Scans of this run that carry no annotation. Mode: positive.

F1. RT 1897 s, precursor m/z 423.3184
mz,intensity
382.2051,100
367.3882,31
311.1915,7
405.4335,7
406.3401,4

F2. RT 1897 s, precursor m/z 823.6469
mz,intensity
184.0708,100
146.9797,14
185.0737,12
764.5591,8
699.5039,5
640.5215,4
634.4492,3
110.0273,3
246.1842,3
207.0091,3

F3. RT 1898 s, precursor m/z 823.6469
mz,intensity
423.3477,100
764.5304,51
763.6252,18
805.6135,12
640.5862,7
815.8424,6
781.3994,6
806.7178,5
791.5875,4
540.5819,4

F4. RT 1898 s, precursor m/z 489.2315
mz,intensity
489.2290,100
222.9736,59
487.2137,50
486.2014,20
485.1998,9
223.9750,6
97.1001,6
224.9759,6
263.2335,5
109.0999,4

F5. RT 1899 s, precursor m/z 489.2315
mz,intensity
487.2356,100
401.0524,27
471.3955,20
470.4164,17
486.2583,14
445.3234,12
480.6756,8
472.3877,8
485.2449,7
431.2061,7

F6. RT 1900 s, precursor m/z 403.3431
mz,intensity
385.3418,100
384.3470,75
367.3326,63
366.3275,46
365.3215,7
356.3654,7
254.1815,6
357.3930,6
383.3565,5
176.0758,5

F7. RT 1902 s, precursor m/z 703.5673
mz,intensity
184.0107,100
685.4204,22
364.3044,11
686.4618,6
605.3995,5
184.8990,4
647.4944,4
641.6248,4
623.4283,3
642.6074,3

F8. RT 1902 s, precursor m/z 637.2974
mz,intensity
581.2349,100
525.1725,42
637.2964,18
393.0813,16
337.0192,8
469.1110,5
330.2419,4
329.2386,3

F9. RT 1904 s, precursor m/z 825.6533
mz,intensity
184.0706,100
766.5669,15
185.0744,9
146.9794,9
443.0128,6
357.0970,5
193.8110,5
729.5973,5
126.1693,5
611.2222,5

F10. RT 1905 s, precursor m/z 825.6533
mz,intensity
424.2785,100
425.2808,48
423.3078,42
766.6953,16
807.4412,5
640.5750,3
808.3990,3
766.0291,2

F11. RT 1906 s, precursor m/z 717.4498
mz,intensity
184.0706,100
191.1401,49
219.1712,16
185.0746,8
135.0786,7
329.2375,6
717.4465,5
149.0936,4
217.1550,3
163.1097,3

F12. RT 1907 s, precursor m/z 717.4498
mz,intensity
700.5531,100
699.6444,91
698.8644,48
661.4976,35
184.0244,35
384.3348,31
658.6289,24
656.9026,21
555.8239,20
643.9987,18

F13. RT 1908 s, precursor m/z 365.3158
mz,intensity
347.3347,100
159.1248,92
157.0849,54
348.3135,28
305.1364,27
253.2429,22
323.1772,21
239.1182,20
185.1974,14
171.0329,12

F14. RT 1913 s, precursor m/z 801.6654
mz,intensity
184.0555,100
742.6442,86
783.6862,60
741.5122,54
784.3992,42
757.6580,30
616.5175,27
642.8005,17
515.9772,14
723.8954,13

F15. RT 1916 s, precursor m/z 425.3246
mz,intensity
384.2030,100
407.2954,81
408.3697,25
365.1863,21
327.2557,13
369.4321,13
367.2182,11
332.1545,9
402.4965,7
383.2650,7

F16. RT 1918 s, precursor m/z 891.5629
mz,intensity
491.2325,100
489.2177,19
490.2321,14
224.9754,6
804.5461,3
488.2185,2

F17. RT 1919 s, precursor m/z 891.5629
mz,intensity
491.2341,100
490.2323,13
804.5859,10
607.3374,9
489.3610,5
873.6331,4
706.9252,3
832.6205,2
805.4657,2

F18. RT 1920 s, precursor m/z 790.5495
mz,intensity
605.5424,100
731.5682,84
790.5383,63
772.6523,24
184.0187,16
773.4937,13
754.8452,8
649.6456,7
732.4705,6
692.4952,5

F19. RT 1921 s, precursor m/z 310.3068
mz,intensity
293.2499,100
275.2960,50
292.2536,22
254.2504,6
198.2440,6
226.1646,6
205.2212,4
149.1489,3
212.0235,3
184.1366,3

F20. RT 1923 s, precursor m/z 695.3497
mz,intensity
329.2383,100
184.0708,46
330.2409,29
185.0739,13
146.9807,10
575.4959,9
123.0778,8
533.2344,8
440.0187,8
294.9482,7

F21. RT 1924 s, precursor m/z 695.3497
mz,intensity
677.6396,100
635.5446,89
686.5151,60
676.8683,59
597.4704,51
651.3231,49
636.5903,47
637.3683,46
329.3082,37
311.3796,36

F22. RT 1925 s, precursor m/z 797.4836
mz,intensity
184.0704,100
738.5383,16
164.9181,15
146.9795,15
185.0741,11
592.5656,8
207.9938,7
627.3344,5
338.8136,5
644.5966,4

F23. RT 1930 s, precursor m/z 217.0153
mz,intensity
217.0149,100
155.0680,16
173.0784,10
177.0060,7
114.0899,5
111.0427,5
157.0947,3
138.9909,3
187.0012,2
175.9830,2

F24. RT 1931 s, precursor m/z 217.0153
mz,intensity
157.0674,100
199.1108,46
176.0558,29
173.0933,16
157.9211,10
154.9616,7
114.0494,6
200.0077,6
161.0392,5
97.0770,4

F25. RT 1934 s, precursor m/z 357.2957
mz,intensity
316.8538,100
267.9641,39
326.8490,28
115.0375,13
227.9222,6
298.8424,6
317.8572,5
287.0031,2

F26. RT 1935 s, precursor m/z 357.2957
mz,intensity
245.1161,100
339.2591,29
114.9869,26
132.9733,23
227.1086,14
113.0805,9
340.1899,8
209.1116,5
283.2836,4
297.0981,4

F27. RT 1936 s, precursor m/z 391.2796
mz,intensity
279.0866,100
261.0432,85
148.9656,66
113.0646,57
166.9629,14
71.0849,12
233.0045,6
373.2865,4
289.1607,3
251.0567,2

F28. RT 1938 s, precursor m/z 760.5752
mz,intensity
183.9984,100
743.5889,64
617.5334,18
575.5871,11
505.1699,9
742.4626,8
675.2408,7
299.3188,6
704.3962,6
504.2607,4

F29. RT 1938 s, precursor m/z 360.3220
mz,intensity
360.3219,100
122.0947,37
105.0685,15
320.8499,9
269.9620,2
330.8454,2
119.0840,2
319.8539,1
271.9606,1

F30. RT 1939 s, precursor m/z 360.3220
mz,intensity
122.0165,100
105.0345,28
342.3034,15
343.2205,7
300.2131,4
274.9864,3
307.1364,3
119.1244,2
301.1493,2

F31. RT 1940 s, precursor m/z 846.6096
mz,intensity
661.6249,100
828.7130,15
397.3168,7
829.5975,7
639.7278,7
735.4354,6
786.5275,6
760.4575,6
761.4177,6
803.5304,5

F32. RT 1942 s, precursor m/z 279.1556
mz,intensity
149.0213,100
179.0332,13
123.1156,13
261.2159,13
95.0841,12
233.1121,9
255.9100,8
181.0296,8
261.1332,7
177.1632,7

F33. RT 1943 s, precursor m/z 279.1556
mz,intensity
204.9626,100
261.2397,46
167.0032,15
149.0625,14
261.9901,13
219.0503,13
233.1956,10
223.2211,8
237.0547,8
243.2496,5

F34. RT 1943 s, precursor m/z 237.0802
mz,intensity
195.0333,100
116.9665,79
134.9768,10
237.0801,7
152.9871,3

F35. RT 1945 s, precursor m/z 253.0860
mz,intensity
168.9816,100
229.9203,77
195.0332,46
108.9251,46
116.9664,38
239.9156,22
193.0000,21
132.9615,19
150.9538,16
211.0277,14

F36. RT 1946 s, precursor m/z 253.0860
mz,intensity
194.9465,100
235.1325,86
211.0608,61
193.0170,42
59.0776,20
217.0891,15
207.1212,12
169.0256,8
151.0366,7
179.1585,5

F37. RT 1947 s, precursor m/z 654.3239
mz,intensity
637.4044,100
636.3018,14
569.2512,7
596.2794,7
598.0610,6
638.2606,5
370.4150,4
594.0234,4
369.1892,3
624.4143,3

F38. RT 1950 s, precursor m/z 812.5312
mz,intensity
605.5507,100
725.6003,93
207.9651,75
627.6406,63
714.5046,38
753.6042,21
795.4127,15
794.3969,8
184.1062,5
430.5173,5

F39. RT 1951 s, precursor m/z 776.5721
mz,intensity
591.5836,100
776.5751,77
184.0635,30
758.5874,17
759.5955,13
635.5922,13
633.3782,9
478.3587,8
279.2064,8
501.4130,8

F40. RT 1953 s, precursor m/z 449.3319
mz,intensity
431.2673,100
393.2843,33
389.3554,32
432.3220,24
243.0144,20
391.2392,14
405.1145,14
226.9361,10
337.3874,10
321.1968,8

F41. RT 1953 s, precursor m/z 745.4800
mz,intensity
184.0706,100
219.1710,32
193.0983,28
117.0683,20
185.0741,8
163.1094,3
745.4893,3
115.0528,3
105.0319,3
295.1444,2

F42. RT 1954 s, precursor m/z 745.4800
mz,intensity
219.0649,100
728.4408,35
672.2271,13
183.9955,9
727.5754,9
203.1322,7
503.3254,6
604.6003,3
623.4398,3
625.2989,2

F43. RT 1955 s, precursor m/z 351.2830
mz,intensity
333.2148,100
291.1525,14
309.1920,11
277.2404,9
307.0032,8
334.2867,8
315.0685,7
305.2669,6
249.3084,6
234.9476,6

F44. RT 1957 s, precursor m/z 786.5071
mz,intensity
184.0776,100
730.5504,46
729.5834,12
674.4336,9
727.7422,7
768.9202,7
769.7147,7
726.6294,6
660.5778,5
756.6779,5

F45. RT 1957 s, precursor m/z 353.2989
mz,intensity
353.2993,100
95.0845,9
109.0997,8
123.1153,6
97.1000,6
116.9662,5
265.1374,4
111.1150,3
137.1305,3
330.9160,3

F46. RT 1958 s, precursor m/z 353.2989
mz,intensity
335.3501,100
317.2606,44
279.2337,15
336.2686,15
151.1530,14
193.1769,13
155.0960,12
307.2280,11
293.2099,11
211.2654,10

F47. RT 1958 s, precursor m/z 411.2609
mz,intensity
231.0748,100
355.1983,77
175.0129,47
411.2607,15
217.0148,15
125.1307,7
369.1195,5
327.0738,4
287.1369,3
299.1366,3

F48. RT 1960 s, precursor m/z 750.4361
mz,intensity
750.4362,100
314.1071,20
532.2708,19
370.1694,8
219.1714,6
184.0710,5
152.0048,4
241.1532,2
185.0913,2
588.3326,2

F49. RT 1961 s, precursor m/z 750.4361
mz,intensity
532.2817,100
314.0914,33
370.1460,13
588.4078,9
533.3928,5
185.1374,3
184.0817,3
241.1100,2

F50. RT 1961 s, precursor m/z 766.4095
mz,intensity
766.4092,100
184.0706,66
146.9795,11
668.4583,10
707.4906,9
583.4301,8
133.0841,6
548.2395,5
291.2276,4
561.5158,4

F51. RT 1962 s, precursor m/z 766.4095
mz,intensity
749.6067,100
707.5995,91
668.5952,31
625.6893,30
706.1980,26
748.7599,24
548.3632,19
584.0865,13
723.3478,13
686.1991,11

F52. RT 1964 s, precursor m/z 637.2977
mz,intensity
581.2343,100
525.1720,40
393.0807,15
637.2955,15
337.0187,7
469.1116,4

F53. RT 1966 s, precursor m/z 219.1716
mz,intensity
145.0892,100
201.0724,51
149.0543,37
163.0984,25
177.9600,21
203.1817,20
158.9514,18
175.0912,17
202.0148,13
135.0607,9

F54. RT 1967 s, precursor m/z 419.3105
mz,intensity
275.0802,100
293.2348,49
401.3120,27
402.3467,19
359.2227,14
363.2042,10
149.0363,10
297.2265,8
335.0099,7
361.2778,6

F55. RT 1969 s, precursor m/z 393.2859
mz,intensity
149.0213,100
150.0247,85
151.0260,40
393.2874,12
155.0087,9
168.0347,7
167.0318,6
109.0998,5
337.0182,5
128.9509,4

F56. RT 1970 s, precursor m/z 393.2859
mz,intensity
281.1201,100
280.0956,81
148.9107,58
149.9101,54
151.0264,31
113.0326,31
279.0681,24
114.0486,23
263.1307,21
262.2258,17

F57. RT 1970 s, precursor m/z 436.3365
mz,intensity
98.9829,100
149.0208,26
210.9458,20
124.9982,15
184.0711,9
212.9444,7
130.0857,5
189.8267,4
190.8317,4
170.8781,4

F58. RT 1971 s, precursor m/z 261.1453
mz,intensity
149.0215,100
243.2056,68
204.8441,53
204.8620,43
108.0685,42

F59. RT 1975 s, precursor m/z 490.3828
mz,intensity
391.3411,100
473.4211,38
481.5290,24
472.4700,16
430.0917,12
402.0950,10
317.1844,9
377.2193,9
318.0679,9
488.2818,7

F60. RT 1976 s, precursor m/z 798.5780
mz,intensity
592.7362,100
781.6322,46
740.6646,36
591.7335,16
739.5316,14
712.5552,13
184.0753,12
625.5955,11
741.3844,11
787.4847,10

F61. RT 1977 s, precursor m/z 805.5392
mz,intensity
184.0707,100
133.0839,24
185.0737,15
112.1494,5
719.5710,5
97.9181,5
323.8870,5
292.2266,5
617.9584,5
407.9919,4

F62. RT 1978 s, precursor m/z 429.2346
mz,intensity
98.9829,100
208.9501,63
318.9178,12
359.0235,11
341.0130,7
370.9579,6
149.0430,3
371.9520,3

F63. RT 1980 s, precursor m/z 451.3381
mz,intensity
433.3298,100
245.0632,41
395.1877,40
434.3621,20
391.4389,17
406.7578,17
392.4356,16
415.1883,16
405.8278,13
366.0553,10

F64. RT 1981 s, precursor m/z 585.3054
mz,intensity
194.9573,100
567.4175,59
566.6677,36
568.3240,33
413.3204,32
371.2907,21
576.4813,15
525.3337,13
542.1235,12
384.7475,11

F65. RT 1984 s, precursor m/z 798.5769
mz,intensity
591.6884,100
711.6782,23
184.0703,19
513.2681,15
781.1027,13
666.7797,11
734.7644,11
207.9678,11
739.6104,10
407.4099,10

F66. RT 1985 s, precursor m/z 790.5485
mz,intensity
605.6273,100
772.8888,68
572.3258,57
731.5305,41
667.6255,23
730.3558,22
570.0966,20
558.3608,20
483.3394,19
705.3618,19

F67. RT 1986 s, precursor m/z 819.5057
mz,intensity
801.6029,100
634.7115,90
184.1132,78
760.1135,71
760.8540,67
802.5703,55
689.2734,52
732.5314,51
575.5298,39
772.4479,38

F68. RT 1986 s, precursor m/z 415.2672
mz,intensity
415.2665,100
302.1403,47
301.1369,20
303.1427,14
189.0130,8
190.0166,4
171.0028,4
172.0061,2

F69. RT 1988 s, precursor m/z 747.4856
mz,intensity
184.0398,100
747.4966,31
547.3997,5
729.6205,5
185.0488,4
730.7440,3
463.2706,3
635.0344,3
649.6028,3
597.2987,3

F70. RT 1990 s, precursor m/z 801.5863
mz,intensity
783.6019,100
716.6582,92
741.3767,87
742.1741,82
184.0748,56
757.5630,52
616.5487,50
743.1693,48
660.5381,37
185.0312,35

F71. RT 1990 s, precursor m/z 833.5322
mz,intensity
184.0705,100
746.4680,49
219.1710,43
770.5044,19
552.3364,19
185.0735,10
334.1708,8
163.1094,7
336.3075,4
769.4247,4

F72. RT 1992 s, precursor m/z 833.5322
mz,intensity
704.3933,100
746.6013,49
760.5803,46
815.5219,25
770.6329,18
742.4297,17
552.3971,11
219.1435,10
542.4174,10
592.5407,10

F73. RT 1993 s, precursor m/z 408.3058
mz,intensity
390.1833,100
391.3779,94
291.0878,81
348.3119,69
339.7236,36
322.8600,33
220.0676,26
366.9792,23
353.3070,21
349.3073,21

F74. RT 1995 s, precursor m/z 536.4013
mz,intensity
536.3996,100
104.1057,38
184.0706,16
240.0959,15
299.0574,12
281.0473,11
181.0234,11
149.0428,8
415.0310,5
124.9982,4

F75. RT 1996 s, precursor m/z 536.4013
mz,intensity
519.0319,100
503.0995,29
281.0735,22
240.0845,10
520.0930,8
504.1466,5
527.9991,5
476.5485,4
181.0041,4
184.1470,3

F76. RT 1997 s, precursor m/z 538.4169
mz,intensity
104.1057,100
538.4142,32
184.0707,23
124.9981,5
167.9774,4

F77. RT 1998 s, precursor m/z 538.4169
mz,intensity
521.2076,100
520.4867,39
505.1484,33
522.1533,15
283.1095,14
281.0265,11
479.3444,7
282.0751,7
167.9561,7
453.0994,6

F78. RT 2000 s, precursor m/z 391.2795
mz,intensity
279.0983,100
148.9678,86
113.0837,26
261.0811,22
166.9620,18
71.0898,7

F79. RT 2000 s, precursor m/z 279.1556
mz,intensity
149.0213,100
148.9262,5
106.8781,5
171.7957,5
246.2689,4
107.9075,4

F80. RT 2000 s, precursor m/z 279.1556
mz,intensity
167.0482,100
149.0950,37
205.1652,16
167.8167,12
236.9576,8
191.0374,4
173.0351,4

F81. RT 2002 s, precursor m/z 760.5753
mz,intensity
743.5752,100
183.9932,93
617.4218,57
485.2980,48
299.1519,30
575.5809,14
742.6779,13
505.1744,4
619.6686,3
503.2369,3

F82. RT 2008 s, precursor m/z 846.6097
mz,intensity
661.6501,100
828.6606,16
759.5020,13
787.4973,8
829.5677,8
811.6515,6
562.1163,5
564.2904,5
761.4160,5
605.4504,4

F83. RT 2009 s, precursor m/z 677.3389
mz,intensity
659.5728,100
509.0667,61
617.4935,47
660.3351,45
658.9636,40
592.3173,39
619.4567,28
615.8709,27
646.7700,25
618.6352,23

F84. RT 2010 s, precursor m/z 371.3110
mz,intensity
259.1477,100
241.2014,25
328.9953,19
355.1489,18
129.0108,18
147.0199,17
353.1761,10
195.0968,5
295.0682,4
111.0639,3

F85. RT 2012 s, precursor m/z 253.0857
mz,intensity
168.9817,100
229.9201,95
108.9252,92
116.9665,58
195.0330,38
132.9612,29
239.9154,19
95.0843,18
150.9539,17
109.0994,16

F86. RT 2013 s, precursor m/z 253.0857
mz,intensity
235.2061,100
211.0099,99
195.0747,92
193.0865,46
217.1998,17
175.0228,17
169.0116,11
197.2258,9
236.2145,6
179.2187,6

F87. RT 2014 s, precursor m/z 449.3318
mz,intensity
431.3159,100
432.4244,17
417.4406,16
440.4747,14
242.9991,14
391.2655,13
408.0351,11
433.1437,11
413.2906,10
390.3759,10

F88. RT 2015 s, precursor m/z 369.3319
mz,intensity
327.0736,100
324.3213,15
109.0998,6
161.1305,6
135.1148,5
123.1153,5
95.0843,5
147.1148,4
97.1001,4
149.1291,4

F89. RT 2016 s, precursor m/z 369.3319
mz,intensity
267.3251,100
85.0961,82
351.2544,70
285.3487,55
327.0828,42
339.3145,40
324.3656,20
313.3100,14
352.2917,12
309.1456,12

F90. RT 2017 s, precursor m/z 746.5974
mz,intensity
183.9933,100
728.6682,23
219.1257,21
605.5410,20
729.5300,14
746.6072,9
220.0923,6
547.3796,6
711.0559,4
561.6088,3

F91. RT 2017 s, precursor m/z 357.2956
mz,intensity
316.8537,100
267.9638,34
115.0374,25
326.8489,23
227.9220,15
287.0034,6
237.9175,5
317.8550,5
298.8421,5
357.2983,4

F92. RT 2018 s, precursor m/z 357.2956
mz,intensity
245.1147,100
339.2033,32
114.9601,20
133.0377,17
113.0627,15
227.2455,13
265.1783,10
348.8681,8
340.3253,8
111.1453,6

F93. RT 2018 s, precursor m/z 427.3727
mz,intensity
111.0425,100
101.0584,70
129.0527,42
147.0624,4
95.0844,3
109.0996,3
371.1310,3
427.3766,2
195.0932,2

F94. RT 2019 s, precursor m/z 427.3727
mz,intensity
269.1496,100
287.2403,31
129.0256,13
409.3701,5
410.3616,4
111.0129,3
141.1611,3
268.2267,2

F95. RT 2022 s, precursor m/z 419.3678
mz,intensity
131.0685,100
149.0787,82
133.0838,42
167.0889,40
149.0209,40
101.0585,30
115.0736,29
119.0687,28
93.0536,22
97.1002,10

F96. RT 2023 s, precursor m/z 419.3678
mz,intensity
401.2793,100
327.2774,56
149.0097,44
167.0208,37
309.2332,31
275.0153,24
130.9860,22
127.0967,12
383.2290,9
132.9702,9

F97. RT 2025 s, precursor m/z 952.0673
mz,intensity
934.9808,100
865.5919,13
613.3127,12
933.5566,11
717.4297,8
891.7242,7
892.6571,7
866.7980,6
863.2722,6
926.0442,6

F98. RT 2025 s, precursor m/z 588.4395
mz,intensity
313.2328,100
201.1090,23
111.0425,19
129.0528,15
101.0584,15
157.1203,3
183.0981,2
323.0954,2

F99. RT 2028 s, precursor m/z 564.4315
mz,intensity
104.1057,100
564.4306,72
184.0706,11
133.0842,4
124.9982,2

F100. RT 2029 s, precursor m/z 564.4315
mz,intensity
547.3518,100
546.4669,18
371.0845,8
548.4698,7
504.6104,7
479.3565,7
503.5516,6
529.3201,6
505.4326,5
506.3120,5

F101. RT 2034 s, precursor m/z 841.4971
mz,intensity
756.5582,100
656.5246,87
823.6584,80
805.6545,49
783.8322,47
782.6055,36
581.5632,35
781.4248,32
671.5908,31
754.6324,28

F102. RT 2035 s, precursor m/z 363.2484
mz,intensity
247.0802,100
99.1094,20
345.2067,18
149.0350,15
265.1721,14
303.0492,14
195.1278,5
345.9956,5
280.9400,3
319.1453,3

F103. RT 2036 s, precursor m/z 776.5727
mz,intensity
591.6932,100
758.6392,75
184.0379,51
759.5641,41
732.4924,21
733.6736,19
746.7294,19
716.7391,18
506.3335,15
747.5656,14

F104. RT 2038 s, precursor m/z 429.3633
mz,intensity
98.9829,100
208.9502,62
318.9179,12
359.0225,9
341.0129,7
370.9588,6
371.9547,4
361.9576,2
215.7651,2
352.9543,2

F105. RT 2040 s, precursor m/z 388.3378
mz,intensity
371.2982,100
370.3815,29
302.9383,5
373.1422,3
347.1402,3
332.3897,3
316.2950,2
328.2996,2
342.2209,2
324.9751,2

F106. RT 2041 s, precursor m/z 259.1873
mz,intensity
147.0233,100
241.1531,42
129.1296,32
201.0682,12
231.1898,11
217.1784,10
216.1350,8
203.1336,8
175.0011,7
159.0867,5

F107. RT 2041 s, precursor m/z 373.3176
mz,intensity
111.0425,100
129.0528,76
130.0562,52
112.0459,52
101.0584,46
246.9569,41
187.0937,36
131.0571,22
102.0618,21
113.0464,12

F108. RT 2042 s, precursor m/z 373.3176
mz,intensity
261.1324,100
260.1290,56
243.0625,18
128.9632,18
259.1552,16
146.9788,15
242.1076,12
149.0821,10
241.1485,9
355.3907,8

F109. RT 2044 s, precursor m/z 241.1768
mz,intensity
223.1463,100
205.1723,55
129.0121,26
199.1723,23
209.1022,14
149.1062,11
223.9682,9
197.1050,8
195.1378,7
143.1861,7

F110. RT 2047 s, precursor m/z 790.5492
mz,intensity
605.6140,100
772.5773,22
731.5878,18
313.1599,10
591.4381,9
606.3583,8
184.0620,7
705.1552,7
649.5231,6
773.6594,6

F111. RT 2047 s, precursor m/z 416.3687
mz,intensity
119.0841,100
296.3276,26
298.3427,3
111.0426,3
129.0526,3

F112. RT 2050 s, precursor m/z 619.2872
mz,intensity
589.3444,100
563.2544,61
507.2274,10
417.2293,7
361.1889,6
533.3228,3
590.0217,3
473.3035,3
563.8746,2

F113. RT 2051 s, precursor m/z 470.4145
mz,intensity
453.3746,100
452.3632,48
461.5105,22
385.1909,16
410.1984,14
352.2648,12
412.1580,9
413.4853,9
396.2567,9
319.2508,9

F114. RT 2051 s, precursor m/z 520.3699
mz,intensity
348.3575,100
366.3680,46
520.3673,23
502.3576,22
446.3329,13
155.0082,4
133.0841,4
431.0397,2

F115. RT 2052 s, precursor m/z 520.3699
mz,intensity
502.3734,100
366.3727,33
503.3159,15
348.4154,4
504.1766,3
477.3081,3

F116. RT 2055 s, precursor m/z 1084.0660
mz,intensity
1066.7299,100
603.0671,40
1067.4008,29
1022.3868,26
1026.3165,24
845.4458,23
997.8815,20
936.6130,15
740.4329,14
1036.8160,14

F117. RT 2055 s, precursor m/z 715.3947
mz,intensity
603.2700,100
659.3314,64
715.3936,40
547.2081,20

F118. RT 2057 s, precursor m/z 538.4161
mz,intensity
104.1057,100
538.4149,31
184.0706,20
167.9773,4
124.9980,3
301.0552,3
477.2660,2
149.0426,2

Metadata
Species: Homo sapiens
Acquired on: LTQ Orbitrap Velos
Treatment: pandemic H1N1 influenza virus (Cal04)
Time: 0 h
Method: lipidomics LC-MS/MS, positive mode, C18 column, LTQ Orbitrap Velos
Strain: Calu-3
Extract: MPLEx chloroform/methanol, organic phase (lipids)
Material: cultured lung cells, lipid extract
Data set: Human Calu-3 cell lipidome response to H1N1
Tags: omics, lipidomics, H7N9
MassIVE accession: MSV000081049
